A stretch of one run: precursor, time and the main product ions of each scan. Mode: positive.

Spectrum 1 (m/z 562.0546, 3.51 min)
118.033 375 | 120.024 427 | 130.008 415 | 170.044 527 | 217.036 675 | 227.002 542 | 229.050 345 | 245.004 630 | 256.992 542 | 295.032 769 | 344.028 999 | 430.981 427 | 431.984 409 | 486.058 566

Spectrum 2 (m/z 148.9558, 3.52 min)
110.995 11 | 119.989 13 | 120.973 188 | 121.975 38 | 138.007 17 | 140.187 13 | 148.956 999

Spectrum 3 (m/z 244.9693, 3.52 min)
98.018 36 | 105.998 13 | 110.029 17 | 111.949 15 | 120.026 148 | 121.029 23 | 129.952 14 | 129.963 21 | 132.951 17 | 140.010 13 | 154.005 59 | 217.038 35 | 220.969 15 | 244.969 999

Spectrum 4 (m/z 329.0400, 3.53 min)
93.985 100 | 148.009 930 | 149.011 82 | 182.018 42 | 208.004 820 | 209.007 90 | 329.041 999

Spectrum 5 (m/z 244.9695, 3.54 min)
98.015 208 | 117.019 57 | 120.026 392 | 124.032 116 | 129.993 57 | 136.014 50 | 154.005 184 | 181.013 66 | 197.017 81 | 197.039 70 | 202.023 75 | 213.013 68 | 226.042 53 | 244.968 999

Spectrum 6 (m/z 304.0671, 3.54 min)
156.995 31 | 162.028 74 | 177.014 62 | 190.016 79 | 191.016 57 | 217.997 120 | 219.000 109 | 220.047 54 | 247.021 31 | 248.027 644 | 249.028 70 | 275.043 93 | 302.012 34 | 304.066 999

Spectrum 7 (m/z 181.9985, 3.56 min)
92.011 113 | 98.941 79 | 107.039 106 | 110.993 99 | 122.986 79 | 125.016 86 | 127.066 164 | 138.993 79 | 153.068 277 | 154.974 123 | 155.048 260 | 155.997 82 | 163.998 219 | 181.999 999

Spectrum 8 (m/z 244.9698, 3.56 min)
86.055 402 | 98.016 335 | 115.972 168 | 120.026 845 | 121.032 201 | 152.994 208 | 159.995 208 | 175.999 168 | 182.028 188 | 189.019 288 | 191.994 195 | 217.038 617 | 218.993 201 | 244.973 999

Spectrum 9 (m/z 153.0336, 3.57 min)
95.008 34 | 110.016 28 | 110.991 31 | 113.987 33 | 115.941 17 | 122.025 82 | 123.037 168 | 124.032 24 | 129.969 33 | 135.035 128 | 136.030 20 | 153.033 999

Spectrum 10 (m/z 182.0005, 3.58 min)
113.047 72 | 127.065 129 | 134.995 79 | 138.009 94 | 153.039 129 | 153.070 193 | 154.039 79 | 155.051 242 | 155.999 148 | 156.066 87 | 164.006 84 | 165.023 109 | 166.964 99 | 181.998 999

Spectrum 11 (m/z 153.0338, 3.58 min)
79.016 50 | 97.944 63 | 108.033 68 | 110.011 55 | 111.003 37 | 120.014 52 | 122.026 66 | 123.034 201 | 125.046 42 | 130.979 72 | 135.031 151 | 137.977 52 | 150.006 72 | 153.032 999

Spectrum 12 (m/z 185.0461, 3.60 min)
84.912 83 | 86.056 395 | 128.080 79 | 140.040 126 | 143.002 73 | 157.066 219 | 161.008 201 | 161.898 140 | 166.024 122 | 166.995 91 | 167.044 69 | 170.000 107 | 174.998 75 | 185.045 999

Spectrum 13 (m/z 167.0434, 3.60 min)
84.921 344 | 109.016 87 | 120.025 207 | 122.026 77 | 122.986 77 | 124.029 94 | 125.010 114 | 131.003 144 | 133.903 97 | 136.037 87 | 139.060 391 | 149.041 140 | 160.890 97 | 167.043 999

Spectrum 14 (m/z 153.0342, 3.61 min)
107.992 43 | 111.006 38 | 122.026 27 | 123.035 144 | 125.018 37 | 129.000 36 | 129.993 55 | 131.922 33 | 134.000 26 | 135.032 270 | 136.035 34 | 138.007 44 | 139.982 43 | 153.034 999

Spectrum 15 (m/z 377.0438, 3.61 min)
86.057 239 | 120.026 999 | 144.019 220 | 148.011 534 | 166.013 553 | 167.046 171 | 184.049 158 | 191.991 298 | 229.055 178 | 255.983 171 | 280.352 158 | 287.023 359 | 288.030 320 | 315.003 188

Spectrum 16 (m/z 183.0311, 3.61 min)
84.042 226 | 113.915 327 | 123.034 308 | 127.967 176 | 135.028 245 | 138.067 270 | 140.008 628 | 143.002 182 | 146.032 195 | 154.977 220 | 155.046 352 | 163.995 710 | 164.021 201 | 183.030 999

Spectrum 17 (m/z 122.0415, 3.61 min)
93.027 94 | 97.949 134 | 105.023 999 | 106.027 109 | 111.993 139 | 122.042 597

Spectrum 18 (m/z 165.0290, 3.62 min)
84.043 59 | 84.922 107 | 121.023 76 | 122.006 59 | 123.036 81 | 124.022 76 | 135.032 65 | 136.012 67 | 137.009 67 | 139.061 96 | 145.000 76 | 147.022 91 | 149.029 61 | 165.028 999

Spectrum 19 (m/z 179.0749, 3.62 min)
80.011 52 | 98.014 49 | 100.981 66 | 122.029 74 | 123.034 316 | 145.982 57 | 151.054 62 | 153.076 83 | 153.999 111 | 163.052 86 | 165.995 76 | 167.992 69 | 177.002 61 | 179.075 999

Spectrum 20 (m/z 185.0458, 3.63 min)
109.904 139 | 112.066 115 | 115.024 120 | 132.906 139 | 135.941 120 | 140.044 230 | 143.929 120 | 150.992 211 | 153.993 178 | 163.909 144 | 164.889 187 | 170.007 115 | 173.016 197 | 185.046 999

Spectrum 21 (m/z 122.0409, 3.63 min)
78.956 98 | 87.981 111 | 104.928 52 | 105.023 999 | 109.989 95 | 122.041 426

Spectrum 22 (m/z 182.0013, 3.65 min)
123.035 221 | 125.014 190 | 127.075 297 | 135.035 354 | 136.049 215 | 141.895 284 | 153.040 190 | 153.070 999 | 155.048 651 | 156.052 190 | 159.900 215 | 159.980 221 | 161.032 228 | 164.001 259

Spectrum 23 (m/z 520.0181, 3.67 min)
86.058 46 | 125.967 20 | 136.016 53 | 169.055 20 | 203.991 24 | 229.049 42 | 249.046 54 | 333.008 25 | 361.993 22 | 463.500 312 | 464.003 200 | 464.500 45 | 498.994 27 | 520.017 999

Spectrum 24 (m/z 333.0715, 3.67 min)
79.019 77 | 86.058 61 | 118.019 77 | 174.051 765 | 175.056 84 | 186.999 102 | 188.068 75 | 189.064 66 | 191.997 63 | 220.037 999 | 221.041 242 | 234.043 61 | 275.738 70 | 279.106 60

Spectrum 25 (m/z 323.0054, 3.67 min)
86.057 65 | 157.999 48 | 164.961 46 | 206.974 53 | 212.982 48 | 220.058 56 | 223.021 51 | 241.930 60 | 248.036 138 | 251.016 68 | 276.017 478 | 277.019 129 | 288.985 71 | 323.005 999

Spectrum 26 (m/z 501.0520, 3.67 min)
91.011 95 | 118.996 82 | 127.030 81 | 136.016 999 | 137.019 154 | 184.053 118 | 217.040 233 | 229.053 434 | 245.020 104 | 302.020 99 | 375.024 77 | 383.063 535 | 384.064 145 | 399.027 300

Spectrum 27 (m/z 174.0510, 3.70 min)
98.959 74 | 118.013 69 | 122.956 66 | 126.057 107 | 130.027 59 | 132.022 250 | 134.886 56 | 141.008 82 | 144.017 204 | 156.901 102 | 158.021 66 | 158.932 89 | 159.950 84 | 174.051 999

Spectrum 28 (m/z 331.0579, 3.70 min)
98.940 869 | 116.942 172 | 118.011 211 | 132.023 114 | 144.014 117 | 145.995 437 | 159.020 417 | 169.986 109 | 174.914 173 | 176.911 147 | 187.989 999 | 188.990 151 | 205.007 348 | 250.891 87

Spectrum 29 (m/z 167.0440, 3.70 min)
84.919 341 | 102.927 108 | 120.027 244 | 122.971 122 | 124.032 164 | 125.016 202 | 125.932 101 | 138.051 125 | 139.037 122 | 139.063 602 | 141.035 143 | 144.990 118 | 153.997 104 | 167.045 999

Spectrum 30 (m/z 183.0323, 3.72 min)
86.057 365 | 123.036 263 | 125.984 263 | 148.010 250 | 153.073 203 | 155.048 189 | 159.899 182 | 163.998 405 | 165.000 324 | 165.022 250 | 166.018 189 | 168.006 189 | 168.985 209 | 183.030 999

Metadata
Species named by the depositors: Escherichia coli
Acquired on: maXis 4G
Medium: tryptic soy broth
Extract: solid-phase extraction, methanol eluate
Material: culture supernatant
Study: AMG Bloom Attack
Keywords: bacteria, cultures, bloom
